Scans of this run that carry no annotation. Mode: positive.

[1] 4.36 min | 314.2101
strong (>30%): 314.2073
medium (5-30%): 146.0596 158.0556 159.0674 160.0744 172.0728 173.0799 174.0509 176.0681 184.0747 185.0920 188.0685 196.0793 199.0997 200.1038 227.0977 260.1526 268.2614 269.2637 282.9940 296.2014 298.2147

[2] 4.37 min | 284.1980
strong (>30%): 158.0598 159.0668 172.0739 183.0674 184.0742 186.0575 198.0909 284.1996
medium (5-30%): 144.0428 160.0742 162.0540 174.0537 175.0627 176.0707 185.0832 188.0687 199.0961 202.0840 210.0839 212.1057 226.1236 268.1693

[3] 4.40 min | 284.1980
strong (>30%): 159.0673 172.0739 175.0627 183.0692 184.0752 186.0565 198.0897
medium (5-30%): 146.0598 158.0595 160.0740 162.0553 171.0667 174.0537 176.0711 185.0803 188.0710 196.0788 199.0978 200.0697 212.1077 240.1391 284.1996

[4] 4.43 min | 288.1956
strong (>30%): 159.0680 198.0911 286.1816 288.1972
medium (5-30%): 158.0591 160.0726 162.0548 172.0751 175.0632 183.0680 184.0750 185.0811 186.0858 199.0945 212.1066 240.1384
weak (<5%): 130.0658 146.0576 156.0804 173.0814 176.0685 188.0703

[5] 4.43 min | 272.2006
strong (>30%): 159.0683 270.1864 272.2022
medium (5-30%): 160.0713 172.0762 184.0750 185.0817 186.0895
weak (<5%): 158.0598 168.0809 173.0822 175.0611 187.0930 198.0899 199.0969

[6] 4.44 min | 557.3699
strong (>30%): 270.1849 272.1990 286.1810 288.1926
medium (5-30%): 271.1871 287.1817
weak (<5%): 123.1152 132.0409 159.0671 162.0527 186.0549 198.0902 212.1040 273.2056 289.2031 555.2946

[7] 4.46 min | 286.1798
strong (>30%): 159.0676 184.0756 198.0905 286.1816
medium (5-30%): 146.0592 158.0592 160.0747 162.0548 172.0750 174.0544 175.0619 176.0703 183.0679 185.0820 186.0757 188.0708 199.0955 212.1057 226.1248 240.1382
weak (<5%): 156.0779 284.1981

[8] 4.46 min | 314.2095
strong (>30%): 159.0684 160.0690 172.0741 184.0727 268.2659
medium (5-30%): 158.0534 162.0544 174.0571 175.0614 176.0727 183.0650 185.0836 186.0886 188.0725 189.0756 198.0885 202.0913 213.1080 245.1034 269.2664 296.1907 312.1982

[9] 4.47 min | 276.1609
strong (>30%): 175.0603 274.1815
medium (5-30%): 146.0606 147.0681 176.0671 188.0701 189.0759 273.2030
weak (<5%): 160.0720 161.0702

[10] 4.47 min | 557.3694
strong (>30%): 270.1859 272.2022 286.1802 288.1966
medium (5-30%): 258.2753 271.1866 273.2036 284.2034 287.1889 289.1971
weak (<5%): 159.0609 166.0943 185.0654 186.0712 298.2174 306.1947 349.0918 360.1827 364.2588 385.1708 397.6803 425.8339

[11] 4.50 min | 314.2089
strong (>30%): 172.0774 268.2630 314.2125
medium (5-30%): 158.0618 159.0645 162.0526 174.0535 175.0610 176.0638 184.0754 185.0800 186.0802 188.0714 196.0749 198.0933 199.0976 200.1043 210.0889 212.1026 245.1029 269.2675 312.1878

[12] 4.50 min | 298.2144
strong (>30%): 159.0672 298.2167
medium (5-30%): 145.0526 146.0613 160.0699 172.0748 184.0754 198.0923 212.1038 296.1969
weak (<5%): 158.0568 162.0618 173.0763 174.0865 175.0634 176.0660 183.0673 185.0796 199.0946 210.0987 211.0931 240.1453

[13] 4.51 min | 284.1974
strong (>30%): 159.0666 175.0616 184.0760 186.0568 198.0895 284.1978
medium (5-30%): 145.0540 146.0580 158.0594 160.0744 172.0725 174.0564 176.0693 183.0647 185.0831 188.0718 199.0974 200.0733 201.0742 202.0910 212.1026 226.1162

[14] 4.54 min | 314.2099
strong (>30%): 159.0662 314.2109
medium (5-30%): 146.0581 158.0578 162.0578 171.0705 172.0745 173.0819 175.0592 176.0671 183.0643 184.0704 185.0770 186.0893 188.0700 198.0878 200.1171 210.0929 268.2633 269.2700 296.2097 312.1967

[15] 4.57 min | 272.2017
strong (>30%): 272.2030
medium (5-30%): 159.0685 172.0760 184.0755 185.0817 270.1860
weak (<5%): 158.0593 160.0715 168.0802 173.0804 175.0622 186.0889 198.0924

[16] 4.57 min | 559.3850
strong (>30%): 270.1839 272.2000 288.1955
medium (5-30%): 271.1879 273.2025 289.1996
weak (<5%): 162.0537 286.1835 465.1345

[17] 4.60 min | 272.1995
strong (>30%): 159.0674 272.2007
medium (5-30%): 168.0792 172.0750 184.0748 185.0815 186.0829 270.1857
weak (<5%): 130.0707 146.0580 147.0669 158.0636 160.0708 169.0892 173.0798 174.0846 175.0640 176.0706 183.0697 188.0722 198.0904 199.0902

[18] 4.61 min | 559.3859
strong (>30%): 272.2007 288.1949
medium (5-30%): 102.0645 133.0829 187.1083 242.2836 270.1831 271.1770 273.2040 289.1932 290.2022 297.2042 298.2050 299.2295 336.1837 342.8902 407.1798 487.9383
weak (<5%): 274.1965

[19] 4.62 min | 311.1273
strong (>30%): 159.0677 172.0746 184.0752 186.0914 188.0706 196.0700 198.0907 216.0955
medium (5-30%): 79.0569 97.0975 144.0455 162.0504 175.0549 183.0633 185.0833 187.0647 189.0839 202.0852 210.0872 211.1040 222.1054 230.1178

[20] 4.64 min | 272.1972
strong (>30%): 159.0680 270.1843 272.1988
medium (5-30%): 172.0736 173.0822 175.0600 184.0738 185.0794 186.0601 188.0720
weak (<5%): 84.9603 120.0437 146.0611 147.0675 158.1910 161.0514 168.0800 174.0543 189.0748 198.0873 228.9199 258.1512

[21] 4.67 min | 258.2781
strong (>30%): 175.0614 258.2757
medium (5-30%): 120.0439 133.0534 146.0588 147.0692 148.0710 160.0707 161.0693 168.2199 176.0979 185.0735 186.0530 188.0699 189.0750 200.1083 202.0878 240.2720 241.2726
weak (<5%): 119.0752 162.0493 203.1039

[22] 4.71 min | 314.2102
strong (>30%): 159.0687 314.2103
medium (5-30%): 160.0739 162.0562 172.0743 174.0531 175.0616 176.0712 183.0664 184.0748 185.0815 186.0848 188.0699 196.0767 198.0922 202.0853 210.0878 296.2015
weak (<5%): 189.0766 199.0994 216.1015 312.2059

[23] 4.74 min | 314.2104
strong (>30%): 159.0680 172.0745 184.0742 314.2125
medium (5-30%): 146.0613 158.0619 160.0721 162.0532 174.0583 175.0627 176.0649 183.0691 185.0793 186.0859 188.0701 196.0750 198.0928 199.0943 216.1024 238.1267 296.2009 312.1992

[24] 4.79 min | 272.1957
strong (>30%): 159.0654 270.1824 272.1968
medium (5-30%): 130.0782 137.0162 146.0692 147.0647 158.0372 160.0710 161.0468 170.1021 172.0751 173.0785 175.0641 176.9617 184.0773 185.0826 188.0718 200.1005 229.2101 233.9826
weak (<5%): 186.0837

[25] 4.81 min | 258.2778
strong (>30%): 175.0603
medium (5-30%): 130.0635 146.0614 147.0670 148.0711 162.0510 186.0574 188.0692 240.2659 256.2990 258.2792
weak (<5%): 109.0839 159.0643 176.0671 190.0902 199.0998 201.0743 228.1495 228.9783 234.9387 241.2727 242.1547

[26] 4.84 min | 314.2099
strong (>30%): 314.2113
medium (5-30%): 159.0680 160.0728 162.0538 172.0745 174.0533 175.0630 184.0754 186.0830 188.0675 198.0909 312.2285
weak (<5%): 145.0475 146.0576 147.0667 158.0575 176.0681 185.0792 189.0771 196.0764 202.0891 298.2184

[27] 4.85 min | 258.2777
strong (>30%): 147.0696 175.0629 186.0583 258.2784
medium (5-30%): 77.0413 146.0635 159.0644 172.0738 176.0706 188.0703 189.0753 202.0881 203.0588 240.2680 241.2630 256.3009

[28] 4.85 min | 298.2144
strong (>30%): 159.0671 298.2158
medium (5-30%): 172.0755 173.0798 184.0759 185.0813 198.0880 210.0907 296.2022
weak (<5%): 146.0587 156.0801 160.0729 174.0549 175.0621 177.0380 183.0670 186.0893 188.0660 196.0784 211.1026 212.1068 214.0850

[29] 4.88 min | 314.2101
strong (>30%): 314.2116
medium (5-30%): 159.0661 172.0757 174.0549 175.0625 176.0703 184.0742 186.0835 188.0684 189.0733 198.0910 312.2270
weak (<5%): 144.0429 146.0611 147.0661 160.0755 162.0509 171.0681 196.0761 199.0923 202.0897 296.1985

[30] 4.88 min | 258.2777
strong (>30%): 175.0611 186.0572
medium (5-30%): 93.0583 94.0632 117.0947 130.0639 145.1005 146.0593 147.0674 159.0760 162.0531 172.0783 174.0488 188.0755 189.0757 201.0749 236.9368 240.2715 256.2989 258.2805

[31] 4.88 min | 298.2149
strong (>30%): 298.2176
medium (5-30%): 159.0694 160.0704 172.0747 173.0826 175.0609 184.0752 185.0837 186.0788 296.2000
weak (<5%): 115.9526 147.0649 150.0325 196.0787 198.0903 199.1004 200.1008 202.0912 210.0874 211.0979 212.0940 245.1702

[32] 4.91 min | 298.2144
strong (>30%): 298.2181
medium (5-30%): 159.0698 172.0761 184.0757 185.0818 186.0892
weak (<5%): 130.0640 141.0675 158.0636 160.0765 168.0776 170.0666 171.0733 173.0815 188.0732 198.0874 199.0976 210.0855 211.1011 235.2427 257.1604 296.2069

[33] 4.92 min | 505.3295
strong (>30%): 135.1163 153.1266 171.1370
medium (5-30%): 93.0708 97.0649 107.0875 111.0772 136.1205 154.1333 189.1490 503.3535 505.3344
weak (<5%): 71.0485 71.0861 79.0573 85.0666 100.0148 172.1454 227.0255 245.0407 258.2860 451.2064

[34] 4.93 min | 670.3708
strong (>30%): 171.1354 315.1054 381.2615 409.1749
medium (5-30%): 129.0539 147.0651 153.0550 153.1348 169.0426 189.1433 211.1324 221.1042 245.0286 282.1381 305.1220 317.1238 349.1520 357.1974 503.2483 527.3196 537.2303 561.2985

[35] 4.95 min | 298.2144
strong (>30%): 184.0755 298.2164
medium (5-30%): 159.0683 172.0763 185.0814 186.0889 210.0879 296.2037
weak (<5%): 124.0224 144.9163 145.0566 160.0752 168.0830 173.0841 175.0652 183.0701 196.0759 197.0792 198.0923 199.1005 200.1015 211.0960

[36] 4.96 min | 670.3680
strong (>30%): 315.1027 381.2655 527.3200
medium (5-30%): 111.0415 129.0558 153.0613 153.1285 171.1387 185.0136 203.0230 211.1293 287.1170 305.1086 331.1465 333.1378 366.2205 382.2672 409.1921 503.2434 528.3052 537.2252 561.2915

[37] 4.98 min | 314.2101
strong (>30%): 314.2130
medium (5-30%): 146.0608 147.0655 159.0686 162.0524 172.0744 174.0557 175.0619 176.0667 184.0736 185.0793 186.0832 188.0706 198.0909 199.0921 312.2247
weak (<5%): 158.0590 160.0717 189.0732 202.0824 226.1186 296.1978

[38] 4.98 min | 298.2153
strong (>30%): 298.2168
medium (5-30%): 159.0676 172.0748 184.0747 185.0824 186.0902
weak (<5%): 83.0563 105.0678 130.0639 158.0580 160.0744 168.0825 170.0637 173.0765 174.0535 183.0678 187.0910 198.0917 199.0957 200.1035 214.0937 226.1232

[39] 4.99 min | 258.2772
strong (>30%): 147.0687 175.0622
medium (5-30%): 116.0487 130.0711 144.0811 146.0599 157.0853 161.0646 162.0576 172.0866 176.0728 186.0845 192.9606 200.0728 202.0884 218.1247 242.1752

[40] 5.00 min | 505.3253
strong (>30%): 135.1158 153.1269 171.1363
medium (5-30%): 85.0297 111.1132 155.1373 172.1394 503.3578
weak (<5%): 69.0693 71.0483 95.0931 109.0975 136.1225 173.1418 181.1497 200.2352 254.9772 298.1948 349.1872 364.1129 429.3136 443.1721

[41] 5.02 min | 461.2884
strong (>30%): 459.3273
medium (5-30%): 147.0106 214.1140 286.1450 347.2480 370.0845 433.2180

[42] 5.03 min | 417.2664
strong (>30%): 289.0070 415.3059
medium (5-30%): 112.0463 192.9794 196.0896 206.9467 209.9652 214.1700 219.9735 270.0011 272.2050 274.9990 287.0082 290.0506 293.0051 295.1205 301.2290 308.0151 336.2076 349.1695 408.2101 417.2617

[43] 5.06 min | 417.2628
strong (>30%): 415.3026
medium (5-30%): 136.0701 187.9725 245.0996 267.9727 282.1476 287.0186 289.0087 289.1282 302.1697 307.0177 310.9751 316.2238 349.1625
weak (<5%): 193.9086 250.0641 308.0259 318.9614 331.0380 333.9818

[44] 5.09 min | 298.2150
strong (>30%): 298.2163
medium (5-30%): 159.0671 172.0737 184.0746 185.0812 186.0885
weak (<5%): 130.0636 160.0724 168.0815 169.0810 170.0633 173.0794 174.0821 187.0891 198.0900 199.0974 214.1290 221.1187 232.0462

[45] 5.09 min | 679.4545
strong (>30%): 679.4610
medium (5-30%): 85.0311 135.1169 153.1266 154.1292 161.1296 163.1500 171.1326 181.1584 199.1669 239.0895 275.1154
weak (<5%): 137.0758 147.0692 153.0536 164.1499 171.0677 180.0444 190.1197 193.0842 276.1204 308.3282

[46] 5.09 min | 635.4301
strong (>30%): 635.4364
weak (<5%): 98.1050 137.1355 161.0967 165.0934 177.1143 188.0950 262.9981 267.0450 269.1637 288.1862 311.2901 339.1591 351.0949 368.0392 426.2279 443.1982 449.2032 510.1649 516.9394 632.7064 633.3273

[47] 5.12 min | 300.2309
strong (>30%): 298.2178 300.2326
medium (5-30%): 159.0675 172.0749 184.0745 185.0816
weak (<5%): 160.0697 168.0787 173.0801 186.0898 198.0893

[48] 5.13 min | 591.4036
strong (>30%): 591.4053
medium (5-30%): 300.2259 316.2257
weak (<5%): 89.0685 144.0732 156.9812 174.0737 222.1341 263.0395 278.2747 288.1971 298.2106 299.2298 303.2345 312.2918 315.1505 317.2234 343.1030 397.2096 416.2854 448.3440 588.6872

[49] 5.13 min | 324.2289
strong (>30%): 172.0748 198.0879 324.2289
medium (5-30%): 159.0661 160.0780 169.0811 178.0316 184.0734 185.0836 186.0910 199.1029 212.1040 271.1858
weak (<5%): 156.0801 173.0839 174.0401 183.0631 205.0345 211.0946 239.1292 266.1500 322.2486

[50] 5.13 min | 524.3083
strong (>30%): 211.1268 357.1836 381.2572
medium (5-30%): 85.0311 129.0551 135.1128 153.1286 154.1273 171.1387 172.1365 185.0131 203.0988 245.1075 253.1784 255.1396 263.1065 287.1207 305.1355 331.2006 382.2610 409.1722 443.3995

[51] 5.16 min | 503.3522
strong (>30%): 135.1161 153.1277 171.1379 503.3535
medium (5-30%): 95.0870 97.0661 107.0829 154.1330
weak (<5%): 69.0692 96.0890 101.0561 108.0878 109.1040 111.1219 136.1148 142.9431 172.1448 189.1413 301.2067 329.1736 355.1434 429.2996

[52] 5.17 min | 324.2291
strong (>30%): 172.0741 184.0755 185.0829 324.2308
medium (5-30%): 146.0307 159.0672 170.0605 173.0774 183.0667 186.0887 198.0895 199.0950 200.1062 225.1158
weak (<5%): 81.0643 92.0342 160.0733 182.0943 211.0987 226.9671 238.1347 296.1943

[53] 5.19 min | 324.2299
strong (>30%): 172.0746 324.2324
medium (5-30%): 158.0612 159.0693 160.0764 173.0822 184.0757 185.0842 186.0885 198.0916 199.1007
weak (<5%): 160.0064 182.0999 183.0697 196.0717 197.0815 200.1038 210.0886 214.1232 225.1051 246.1187 285.2829

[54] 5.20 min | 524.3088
strong (>30%): 211.1305 357.1894 381.2609
medium (5-30%): 115.0072 146.0384 147.0647 153.1264 158.9921 167.0731 171.1326 187.0540 221.1093 245.1098 246.1087 252.1551 263.0396 286.1664 289.1225 305.1264 334.1653 415.2253 423.1936

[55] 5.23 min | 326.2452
strong (>30%): 172.0731 324.2317 326.2471
medium (5-30%): 159.0673 160.0691 173.0838 184.0766 185.0815 186.0888 198.0900
weak (<5%): 144.0494 146.0475 148.8400 168.0796 183.0723 199.0917 210.0906 214.1137 226.1171 268.3276 271.1122 322.2141

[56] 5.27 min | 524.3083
strong (>30%): 211.1290 357.1867 381.2582
medium (5-30%): 153.1257 159.0002 169.0457 171.1408 187.0596 203.0225 221.1022 227.0992 245.1036 246.1088 281.1241 305.1245 331.1427 358.1770 397.2180 409.1773 411.1978 415.2393 479.5693

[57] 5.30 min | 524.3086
strong (>30%): 153.1252 171.1361 211.1297 357.1836 381.2600
medium (5-30%): 85.0282 182.9989 187.0508 203.0212 227.0963 245.0376 245.1050 263.1201 264.1295 281.1214 287.1175 305.1243 313.1344 349.1452 373.2126 415.2358 433.2494

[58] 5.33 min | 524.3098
strong (>30%): 211.1314 357.1900 381.2612
medium (5-30%): 85.0329 153.1288 154.1355 158.9965 169.0412 171.1393 172.1451 176.9992 187.0628 201.0025 203.0196 203.0964 229.1446 263.1094 305.1215 313.1264 329.1323 355.2296 382.2654

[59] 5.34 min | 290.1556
strong (>30%): 288.1958
medium (5-30%): 175.0631 176.0638 187.0578 189.0732 287.1830
weak (<5%): 83.0505 96.0767 146.0605 148.0714 173.0663 185.0827 186.0552 188.0648

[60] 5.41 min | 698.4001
strong (>30%): 181.1601 315.1055 409.2925 531.2782 555.3475
medium (5-30%): 81.0701 129.0568 147.0647 153.1224 169.0479 189.1455 191.0173 203.0160 239.1639 273.1417 305.1164 345.1651 357.1802 373.1479 391.1566 419.1907 503.2422

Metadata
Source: Pseudomonas aeruginosa
MS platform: microTOF LC
Genotype: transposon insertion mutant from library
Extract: ethyl acetate/methanol
Strain: PA14
Project: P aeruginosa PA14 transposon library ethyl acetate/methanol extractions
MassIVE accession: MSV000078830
